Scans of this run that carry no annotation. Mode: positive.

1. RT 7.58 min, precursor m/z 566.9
# INTENSE (above 30% of base peak)
153.1	169.8	251.3	271.9	276.2	337.1	348.2	362.9	430.9	549.5	564.3	564.4
# MODERATE (10-30%)
159.0	501.1

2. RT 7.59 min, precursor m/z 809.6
# INTENSE (above 30% of base peak)
76.0	748.5	809.5	809.6
# MODERATE (10-30%)
228.0	273.2	300.8	402.8	498.9	566.9	604.7	605.8	660.8	677.1

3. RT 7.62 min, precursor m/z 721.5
# INTENSE (above 30% of base peak)
721.5
# MODERATE (10-30%)
328.6	337.1	393.2	394.9	436.3	438.2	447.9	589.8	635.7	717.2	719.5	721.4	721.6

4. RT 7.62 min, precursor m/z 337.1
# INTENSE (above 30% of base peak)
337.1
# MODERATE (10-30%)
207.9	255.2	261.7	272.9	279.2	335.1	335.2	335.2	337.2
# FAINT (below 10%)
187.4	215.9	337.2

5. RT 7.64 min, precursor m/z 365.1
# INTENSE (above 30% of base peak)
365.1
# MODERATE (10-30%)
123.6	133.0	159.0	210.8	227.0	279.1	347.3	363.2	363.2
# FAINT (below 10%)
80.8	87.4	237.2	284.5

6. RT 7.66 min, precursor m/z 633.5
# INTENSE (above 30% of base peak)
204.7	216.6	226.9	271.2	291.2	294.9	383.6	633.5
# MODERATE (10-30%)
79.8	124.3	430.9	498.8	562.4	633.2

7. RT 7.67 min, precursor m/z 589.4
# INTENSE (above 30% of base peak)
589.4
# FAINT (below 10%)
159.0	226.9	265.1	323.0	332.0	370.2	397.2	453.8	460.1	469.4	530.7	544.4	589.3

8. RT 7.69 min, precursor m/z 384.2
# INTENSE (above 30% of base peak)
384.2
# MODERATE (10-30%)
108.0	195.0	264.2	313.2	358.9	368.9	382.3	384.3	384.3
# FAINT (below 10%)
108.0	301.2	381.9	384.5

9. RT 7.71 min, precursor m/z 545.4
# INTENSE (above 30% of base peak)
545.4
# MODERATE (10-30%)
165.8
# FAINT (below 10%)
154.1	204.9	250.1	419.5	442.5	442.9	506.0	511.8	543.3	545.1	545.3	545.5

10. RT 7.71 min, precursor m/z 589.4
# INTENSE (above 30% of base peak)
589.4
# MODERATE (10-30%)
81.3	184.9	213.1	322.1	398.5	419.2	424.9	499.8	523.3	549.0	568.7	587.8
# FAINT (below 10%)
277.2

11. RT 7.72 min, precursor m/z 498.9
# INTENSE (above 30% of base peak)
178.9	226.9	227.0	235.1	337.1	362.9	384.2	386.2	397.5	447.7	456.9	472.3	496.7	496.8

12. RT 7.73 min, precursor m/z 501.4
# INTENSE (above 30% of base peak)
501.4
# MODERATE (10-30%)
227.0	501.3
# FAINT (below 10%)
81.3	159.8	168.3	177.7	263.1	294.9	320.9	337.1	412.9	456.1	501.5

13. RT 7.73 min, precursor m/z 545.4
# INTENSE (above 30% of base peak)
545.4
# MODERATE (10-30%)
91.0	99.0	129.0	129.7	227.0	360.9	388.9	452.8	477.4	498.5	511.7	543.2	545.2

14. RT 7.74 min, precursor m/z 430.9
# INTENSE (above 30% of base peak)
87.3	135.7	226.9	362.9	389.2
# MODERATE (10-30%)
159.0	179.6	264.9	323.2	411.3	428.3	428.3	429.3	431.3

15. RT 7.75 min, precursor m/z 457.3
# INTENSE (above 30% of base peak)
457.3
# MODERATE (10-30%)
245.2	345.5	403.2	455.6	457.3	457.3	457.4	457.5
# FAINT (below 10%)
284.5	418.7	423.2	439.4	457.1

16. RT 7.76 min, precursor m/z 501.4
# INTENSE (above 30% of base peak)
501.4
# MODERATE (10-30%)
153.5	159.0	226.9	263.1	294.9	320.9	365.1	388.8	437.3	499.3	499.4	501.1	501.5

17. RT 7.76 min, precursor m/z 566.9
# INTENSE (above 30% of base peak)
159.0	227.0	263.1	298.9	311.2	362.9	371.9	375.2	376.3	430.9	431.9	498.9	533.3	533.4

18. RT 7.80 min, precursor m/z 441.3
# INTENSE (above 30% of base peak)
441.3
# MODERATE (10-30%)
441.3
# FAINT (below 10%)
142.7	178.6	186.9	308.2	309.6	334.1	342.2	377.3	410.4	438.3

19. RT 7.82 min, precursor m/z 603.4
# INTENSE (above 30% of base peak)
227.0	294.9	325.3	559.0	571.3	582.1	603.4
# MODERATE (10-30%)
330.9	362.9	433.9	557.4	587.8	603.0	603.3

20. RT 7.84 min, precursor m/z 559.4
# INTENSE (above 30% of base peak)
559.4
# MODERATE (10-30%)
216.9	222.9	352.2	471.8	490.2	515.8	520.9	526.3	540.8	551.4	556.3	557.2	559.0

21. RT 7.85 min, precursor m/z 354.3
# INTENSE (above 30% of base peak)
115.1	120.3	130.1	157.1	189.2	288.9	313.3	319.4	331.3	331.4	336.3	337.6	354.2	354.3

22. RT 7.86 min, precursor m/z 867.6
# INTENSE (above 30% of base peak)
184.9	215.1	227.0	288.9	413.3	418.9	488.8	787.8	863.6	867.6
# MODERATE (10-30%)
347.6	381.3	423.2	670.2

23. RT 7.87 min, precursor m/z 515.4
# INTENSE (above 30% of base peak)
515.4	515.6
# MODERATE (10-30%)
227.0	235.1	242.9	270.0	273.5	294.5	373.3	376.8	431.3	439.6	512.3	515.0

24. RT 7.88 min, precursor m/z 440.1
# INTENSE (above 30% of base peak)
76.8	175.0	306.9	328.2	329.2	337.1	338.7	369.6	377.7	440.1	440.2
# MODERATE (10-30%)
268.5	438.4
# FAINT (below 10%)
415.1

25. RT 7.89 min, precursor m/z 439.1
# INTENSE (above 30% of base peak)
439.1
# MODERATE (10-30%)
227.0	262.9	329.2	362.2
# FAINT (below 10%)
95.9	217.0	301.2	326.9	408.2	424.2	437.4	439.1	439.3

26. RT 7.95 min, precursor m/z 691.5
# INTENSE (above 30% of base peak)
691.5
# MODERATE (10-30%)
201.2	221.2	226.9	307.1	307.2	362.3	378.9	486.1	541.1	587.3	602.9	689.9	691.7

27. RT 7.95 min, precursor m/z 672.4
# INTENSE (above 30% of base peak)
226.9	672.4
# MODERATE (10-30%)
166.1	258.8	271.0	289.1	430.9	472.9	638.9	652.1	669.1	670.4	670.4	670.7

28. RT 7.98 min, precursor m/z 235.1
# INTENSE (above 30% of base peak)
235.1
# MODERATE (10-30%)
112.7	190.0	216.5
# FAINT (below 10%)
193.1

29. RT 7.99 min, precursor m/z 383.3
# INTENSE (above 30% of base peak)
383.3
# MODERATE (10-30%)
118.1	128.4	170.0	213.0	238.4	285.6	295.2	296.2	314.2	381.2	381.2	381.3	383.2

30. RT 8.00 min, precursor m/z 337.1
# INTENSE (above 30% of base peak)
337.1	337.2
# MODERATE (10-30%)
163.2	200.9	222.1	264.1	321.4	335.2
# FAINT (below 10%)
202.0

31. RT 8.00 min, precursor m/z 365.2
# INTENSE (above 30% of base peak)
226.9	266.3	365.1
# MODERATE (10-30%)
86.3	104.9	299.2	320.9	324.3	335.2	362.2	363.1	363.2	365.0	365.3

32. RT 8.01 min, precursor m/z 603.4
# INTENSE (above 30% of base peak)
226.9	603.4
# MODERATE (10-30%)
162.9	254.1	270.8	301.2	302.2	352.9	362.9	363.9	511.3	523.2	592.9	603.6

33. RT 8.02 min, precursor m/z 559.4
# INTENSE (above 30% of base peak)
559.1	559.4
# MODERATE (10-30%)
267.0	503.0	559.0	559.5
# FAINT (below 10%)
289.1	301.2	317.4	417.3	420.3	437.8	440.5	559.3

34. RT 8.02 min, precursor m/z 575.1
# INTENSE (above 30% of base peak)
575.1
# MODERATE (10-30%)
80.2	145.4	214.1	227.0	301.2	301.2	437.2	492.9	495.4	528.4	543.4	575.2	575.4

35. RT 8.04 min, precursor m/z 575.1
# INTENSE (above 30% of base peak)
575.1
# MODERATE (10-30%)
285.1	285.2	288.9	574.9
# FAINT (below 10%)
250.2	301.2	329.8	388.8	523.7	524.4	571.5	573.4	573.4

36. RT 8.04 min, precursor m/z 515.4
# INTENSE (above 30% of base peak)
515.4
# MODERATE (10-30%)
121.3	172.7	226.9	259.9	264.9	281.0	281.1	281.1	295.9	482.8	491.0	503.1	515.3

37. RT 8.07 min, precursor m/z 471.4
# INTENSE (above 30% of base peak)
471.4
# MODERATE (10-30%)
226.9	394.1	406.3	469.3	471.2	471.7
# FAINT (below 10%)
264.9	331.9	357.0	363.2	454.5	471.2

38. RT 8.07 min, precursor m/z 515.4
# INTENSE (above 30% of base peak)
415.0	515.4
# MODERATE (10-30%)
105.8	105.9	139.2	159.0	174.0	184.9	209.1	226.5	289.7	310.9	391.2	513.5

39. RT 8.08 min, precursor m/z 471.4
# INTENSE (above 30% of base peak)
471.4
# MODERATE (10-30%)
226.9	356.9	360.3	387.7	429.4	448.9
# FAINT (below 10%)
200.9	238.7	250.9	271.0	347.0	436.7	471.3

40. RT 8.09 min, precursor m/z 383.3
# INTENSE (above 30% of base peak)
383.3
# MODERATE (10-30%)
150.4	269.6	279.7	285.6	286.4	291.5	338.4	381.1	381.3	383.4
# FAINT (below 10%)
325.2	355.3	381.2

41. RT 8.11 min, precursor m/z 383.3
# INTENSE (above 30% of base peak)
383.3
# MODERATE (10-30%)
113.1	155.1	159.0	172.1	318.9	338.3	339.3	381.2	381.3
# FAINT (below 10%)
121.1	222.1	261.1	262.5

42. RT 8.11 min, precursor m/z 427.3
# INTENSE (above 30% of base peak)
427.3
# MODERATE (10-30%)
202.4	217.1	351.7	362.9	425.2	425.3	425.3
# FAINT (below 10%)
78.7	87.9	226.9	266.0	424.5	427.4

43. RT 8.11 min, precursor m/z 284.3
# INTENSE (above 30% of base peak)
284.3
# MODERATE (10-30%)
177.0	182.6	195.2	207.0	249.1	281.3	284.3
# FAINT (below 10%)
143.3	162.9	163.5	165.3

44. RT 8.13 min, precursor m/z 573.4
# INTENSE (above 30% of base peak)
573.4
# MODERATE (10-30%)
103.7	120.3	161.7	226.9	266.8	346.8	365.1	442.9	493.4	521.3	553.5	553.7
# FAINT (below 10%)
573.3

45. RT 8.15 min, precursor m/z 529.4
# INTENSE (above 30% of base peak)
226.9	529.4
# MODERATE (10-30%)
135.1	159.0	242.9	326.9	463.2	465.3	485.3	510.5	511.6	526.3	527.2	529.0

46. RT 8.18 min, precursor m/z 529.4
# INTENSE (above 30% of base peak)
227.0	529.0	529.4
# MODERATE (10-30%)
159.0	250.2	264.9	281.1	329.3	360.3	392.8	416.9	481.4	509.4	529.7

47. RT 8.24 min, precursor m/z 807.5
# INTENSE (above 30% of base peak)
130.0	177.5	321.9	429.0	450.0	626.8	634.8	672.9	807.5
# MODERATE (10-30%)
176.4	227.0	670.7	738.0	763.1

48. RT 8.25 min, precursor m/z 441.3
# INTENSE (above 30% of base peak)
441.3
# MODERATE (10-30%)
226.9	280.3	300.2	398.2	425.2	427.2	439.3
# FAINT (below 10%)
436.8

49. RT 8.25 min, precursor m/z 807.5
# INTENSE (above 30% of base peak)
807.5	807.5
# MODERATE (10-30%)
148.8	226.9	226.9	348.8	362.9	389.2	498.9	670.2	729.1	736.5	791.2	805.6

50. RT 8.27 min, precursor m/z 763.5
# INTENSE (above 30% of base peak)
226.9	283.2	354.1	468.3	556.9	560.9	761.3	763.5
# MODERATE (10-30%)
133.0	422.3	430.9	634.9	692.1	714.5

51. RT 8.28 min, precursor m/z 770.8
# INTENSE (above 30% of base peak)
156.9	159.0	227.0	321.9	430.9	498.9	499.9	566.9	567.9	634.9	723.8	748.8	770.9
# MODERATE (10-30%)
107.8

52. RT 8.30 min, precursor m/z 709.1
# INTENSE (above 30% of base peak)
189.3	226.2	227.0	325.0	347.2	358.3	404.9	496.8	532.2	566.9	671.9	704.2	705.5	709.2

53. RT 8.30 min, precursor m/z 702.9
# INTENSE (above 30% of base peak)
227.0	430.9	671.4
# MODERATE (10-30%)
135.5	242.9	365.1	365.2	369.6	389.1	403.8	452.3	496.8	589.7	661.8

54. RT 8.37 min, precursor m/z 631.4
# INTENSE (above 30% of base peak)
227.0	294.9	362.9	430.9	631.4
# MODERATE (10-30%)
159.0	342.2	361.1	498.9	582.7	612.1	612.7	627.9	628.1

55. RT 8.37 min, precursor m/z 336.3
# INTENSE (above 30% of base peak)
81.8	162.8	200.9	294.9	295.6	300.8	318.3	319.3	320.3	321.3	334.2	336.3	336.3
# MODERATE (10-30%)
96.1

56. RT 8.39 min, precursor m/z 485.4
# INTENSE (above 30% of base peak)
485.4
# MODERATE (10-30%)
122.1	151.1	213.9	216.9	343.3	364.0	375.3	399.2	430.9	446.6	465.6	483.4	485.2

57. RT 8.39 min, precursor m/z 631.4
# INTENSE (above 30% of base peak)
226.9	631.4
# MODERATE (10-30%)
227.6	288.9	354.3	362.9	430.9	447.9	498.9	527.0	530.5	566.9	572.3	631.5

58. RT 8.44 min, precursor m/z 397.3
# INTENSE (above 30% of base peak)
397.3
# MODERATE (10-30%)
354.3	397.4
# FAINT (below 10%)
154.7	222.0	246.3	249.4	262.9	319.2	333.0	362.0	379.3	395.3	397.2

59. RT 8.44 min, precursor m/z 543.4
# INTENSE (above 30% of base peak)
184.9	194.7	360.3	426.4	543.4	543.7
# MODERATE (10-30%)
185.9	271.0	317.9	388.9	398.8	481.5	498.9	517.8

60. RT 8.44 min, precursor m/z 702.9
# INTENSE (above 30% of base peak)
159.0	227.0	362.9	430.9	566.9	702.9
# MODERATE (10-30%)
181.5	229.0	269.0	363.9	365.1	560.9	582.9	626.6

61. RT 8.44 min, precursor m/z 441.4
# INTENSE (above 30% of base peak)
441.3
# MODERATE (10-30%)
226.9	238.9	272.2	346.8	381.3	417.8	424.4	441.2
# FAINT (below 10%)
441.5

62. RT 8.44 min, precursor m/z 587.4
# INTENSE (above 30% of base peak)
587.4
# MODERATE (10-30%)
84.3	159.0	162.9	203.9	362.9	404.9	498.6	499.8	538.7	583.0	585.4	587.5
# FAINT (below 10%)
298.5

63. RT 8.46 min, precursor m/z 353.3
# INTENSE (above 30% of base peak)
216.9	314.3	330.7	331.3	353.3
# MODERATE (10-30%)
133.5	155.1	240.1	256.1	262.6	288.9	313.3	332.3	353.1

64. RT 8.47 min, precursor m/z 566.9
# INTENSE (above 30% of base peak)
227.0	288.4	295.0	361.7	362.9	364.9
# MODERATE (10-30%)
296.9	328.2	382.8	430.9	432.9	498.8	498.9	566.9

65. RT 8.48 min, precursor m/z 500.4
# INTENSE (above 30% of base peak)
87.5	125.1	226.9	362.9	500.4
# MODERATE (10-30%)
91.0	159.0	228.0	318.9	321.9	337.1	409.3	431.9	500.7

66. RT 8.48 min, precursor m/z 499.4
# INTENSE (above 30% of base peak)
227.0	499.4
# MODERATE (10-30%)
231.1	362.9	434.9	496.8
# FAINT (below 10%)
159.0	164.1	212.7	279.1	286.1	294.9	332.9	496.3

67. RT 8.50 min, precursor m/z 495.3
# INTENSE (above 30% of base peak)
125.0	176.1	226.9	362.9	430.9	493.8	495.3
# MODERATE (10-30%)
136.0	168.3	211.9	383.3	493.3	495.0	495.5

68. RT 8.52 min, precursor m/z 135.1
# INTENSE (above 30% of base peak)
81.6	85.4	98.0	107.1	116.0	121.1	122.1	135.1
# MODERATE (10-30%)
99.7	125.0

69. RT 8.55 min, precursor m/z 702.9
# INTENSE (above 30% of base peak)
227.0	566.9
# MODERATE (10-30%)
159.0	358.2	362.9	381.3	430.9	431.9	450.9	498.9	635.9	679.4	699.4	702.9

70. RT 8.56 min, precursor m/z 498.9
# INTENSE (above 30% of base peak)
227.0	362.9	430.9	496.3
# MODERATE (10-30%)
99.2	117.5	159.0	230.9	232.2	244.2	294.9	381.9	435.2	496.0

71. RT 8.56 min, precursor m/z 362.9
# INTENSE (above 30% of base peak)
227.0	360.3
# MODERATE (10-30%)
159.0	216.7	224.9	227.1	227.3	227.9	228.0	252.9	265.1	361.2	361.3	363.2

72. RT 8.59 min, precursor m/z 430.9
# INTENSE (above 30% of base peak)
227.0	294.9	311.3	362.9
# MODERATE (10-30%)
159.0	175.5	226.9	227.0	295.9	389.3	415.2	428.3	428.5	431.2

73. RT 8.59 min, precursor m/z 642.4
# INTENSE (above 30% of base peak)
226.9	570.8	642.4
# MODERATE (10-30%)
205.1	284.3	359.0	362.9	382.8	498.9	555.0	557.8	575.2	640.0	640.1

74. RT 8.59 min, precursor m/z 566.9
# INTENSE (above 30% of base peak)
227.0	362.9	430.9	532.4
# MODERATE (10-30%)
97.5	212.2	295.9	364.9	423.2	431.9	496.3	531.4	564.3	566.9

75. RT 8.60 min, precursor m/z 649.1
# INTENSE (above 30% of base peak)
649.1
# MODERATE (10-30%)
378.9
# FAINT (below 10%)
226.9	286.8	337.1	352.9	375.9	386.9	509.1	533.0	577.8	626.0	646.4	647.5

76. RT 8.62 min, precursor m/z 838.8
# INTENSE (above 30% of base peak)
202.1	226.9	281.1	294.9	349.8	362.9	430.9	566.9	679.1	770.9
# MODERATE (10-30%)
159.0	483.2	484.4	703.9

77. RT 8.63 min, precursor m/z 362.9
# INTENSE (above 30% of base peak)
75.4	119.9	147.3	159.0	226.9	227.0	305.2	360.3	363.2
# MODERATE (10-30%)
225.9	229.0	301.1	361.3	363.3

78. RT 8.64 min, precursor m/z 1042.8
# INTENSE (above 30% of base peak)
159.0	208.5	227.0	362.9	467.2	474.9	628.2	702.9	770.9	838.9	898.8	972.0	1017.2
# MODERATE (10-30%)
266.1

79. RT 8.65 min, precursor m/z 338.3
# INTENSE (above 30% of base peak)
114.1	177.2	254.2	303.3	321.3	338.1	338.3
# MODERATE (10-30%)
128.1	153.2	156.1	201.0	240.2	276.3	279.3

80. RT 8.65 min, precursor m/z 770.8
# INTENSE (above 30% of base peak)
112.0	159.0	226.9	295.0	362.9	413.3	566.9	634.9	636.9	683.8	702.9	733.8	767.5	770.9

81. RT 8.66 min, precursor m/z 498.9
# INTENSE (above 30% of base peak)
227.0	228.0
# MODERATE (10-30%)
99.1	139.6	159.0	162.9	220.1	292.9	362.9	365.1	458.9	496.3	497.2	497.4

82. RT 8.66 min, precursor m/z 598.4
# INTENSE (above 30% of base peak)
159.0	197.7	226.9	263.1	315.1	352.8	362.9	430.9	463.9	554.4	598.4
# MODERATE (10-30%)
198.0	231.1	269.0

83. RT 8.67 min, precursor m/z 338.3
# INTENSE (above 30% of base peak)
303.3	338.3
# MODERATE (10-30%)
99.3	110.1	125.1	149.1	151.0	157.1	212.2	219.2	219.9	321.3	322.3	338.1

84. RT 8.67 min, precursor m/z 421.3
# INTENSE (above 30% of base peak)
421.3
# MODERATE (10-30%)
122.4	185.5	317.0	335.8	360.2	418.2	419.2	419.8	421.6
# FAINT (below 10%)
104.3	225.9	315.7	341.0

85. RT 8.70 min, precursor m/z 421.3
# INTENSE (above 30% of base peak)
421.3
# FAINT (below 10%)
147.0	164.0	175.1	188.7	209.9	254.2	273.8	284.4	301.4	306.2	397.0	417.9	421.2

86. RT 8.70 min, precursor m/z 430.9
# INTENSE (above 30% of base peak)
99.5	107.8	138.2	169.8	218.8	227.0	313.3	362.9	430.9
# MODERATE (10-30%)
91.0	182.9	408.2	428.7	431.3

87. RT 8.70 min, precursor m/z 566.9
# INTENSE (above 30% of base peak)
227.0	362.9	363.9	430.9	431.9	533.4
# MODERATE (10-30%)
159.0	226.6	237.4	295.1	360.1	498.9	563.4	564.4

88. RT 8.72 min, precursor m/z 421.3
# INTENSE (above 30% of base peak)
421.3
# MODERATE (10-30%)
421.2
# FAINT (below 10%)
134.6	145.9	257.9	262.0	265.2	296.5	354.1	357.6	371.1	409.0

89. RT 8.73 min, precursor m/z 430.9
# INTENSE (above 30% of base peak)
226.9
# MODERATE (10-30%)
159.0	166.2	201.8	220.1	228.0	311.3	361.2	429.3	431.3
# FAINT (below 10%)
135.4	279.2	362.9	431.2

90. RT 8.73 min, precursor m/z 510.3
# INTENSE (above 30% of base peak)
499.4	510.3
# MODERATE (10-30%)
216.9	216.9	227.0	235.1	317.0	371.3	378.9	405.0	442.9	507.3	507.9	508.6

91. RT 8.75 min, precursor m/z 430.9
# INTENSE (above 30% of base peak)
227.0
# MODERATE (10-30%)
165.9	227.9	244.7	294.9	294.9	333.2	359.6	362.9	428.2	429.2	429.3	429.3	431.3

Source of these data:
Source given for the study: Homo sapiens
Mass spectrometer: maXis
Title: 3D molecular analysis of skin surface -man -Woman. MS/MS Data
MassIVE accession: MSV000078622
